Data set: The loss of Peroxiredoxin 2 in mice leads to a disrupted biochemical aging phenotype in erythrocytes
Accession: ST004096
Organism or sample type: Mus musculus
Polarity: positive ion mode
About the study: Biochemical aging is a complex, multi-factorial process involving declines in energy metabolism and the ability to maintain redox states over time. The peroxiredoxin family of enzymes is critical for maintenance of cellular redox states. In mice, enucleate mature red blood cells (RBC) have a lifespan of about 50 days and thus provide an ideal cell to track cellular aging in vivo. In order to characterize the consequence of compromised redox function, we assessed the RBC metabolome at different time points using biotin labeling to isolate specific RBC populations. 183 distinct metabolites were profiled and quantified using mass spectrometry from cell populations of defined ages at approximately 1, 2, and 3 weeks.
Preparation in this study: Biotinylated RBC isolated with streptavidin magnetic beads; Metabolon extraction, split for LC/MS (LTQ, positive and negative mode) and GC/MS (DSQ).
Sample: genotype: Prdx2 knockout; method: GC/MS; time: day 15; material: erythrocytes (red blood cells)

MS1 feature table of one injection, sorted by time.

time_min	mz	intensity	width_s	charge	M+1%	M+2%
10.05	126.1	1.8e5	1	-	-	-
10.05	102.1	1.7e5	1	-	-	-
10.05	160.1	1.6e5	1	-	-	-
10.05	238.3	1.6e5	1	-	-	-
10.05	90.0	1.3e5	1	-	-	-
10.05	57.1	1.3e5	1	-	-	-
10.05	61.1	1.3e5	1	-	-	-
10.05	70.0	1.0e5	2	-	-	-
10.05	174.2	1.0e5	2	-	-	-
10.05	194.2	9.9e4	1	-	-	-
10.05	144.0	9.6e4	1	-	-	-
10.05	65.0	9.5e4	1	-	-	-
10.05	128.1	9.2e4	1	-	-	-
10.05	175.1	9.0e4	2	-	-	-
10.05	214.1	8.9e4	2	-	-	-
10.05	193.0	8.4e4	1	-	-	-
10.05	93.1	8.3e4	1	-	-	-
10.05	192.2	7.9e4	1	-	-	-
10.05	222.3	7.9e4	2	-	-	-
10.05	114.7	7.3e4	2	-	-	-
10.05	105.0	7.2e4	2	-	-	-
10.05	51.1	7.2e4	2	-	-	-
10.05	190.2	7.2e4	1	-	-	-
10.05	121.0	7.0e4	1	-	-	-
10.05	63.2	8.1e4	1	-	-	-
10.05	595.2	8.2e4	1	1	60	12
10.08	280.1	1.5e5	1	-	-	-
10.10	206.2	1.1e5	4	-	-	-
10.10	149.2	7.4e4	2	-	-	-
10.11	148.2	7.0e4	3	-	-	-
10.11	146.2	7.1e4	3	-	-	-
10.12	257.2	2.7e5	2	1	24	12
10.12	241.2	1.3e5	1	1	15	11
10.12	208.1	1.7e5	4	-	-	-
10.12	229.2	9.5e4	1	1	20	-
10.12	149.0	7.2e4	1	-	-	-
10.13	74.8	8.6e4	2	-	-	-
10.13	214.2	7.2e4	1	-	-	-
10.14	174.2	2.1e5	1	-	-	-
10.14	141.4	8.5e4	2	-	-	-
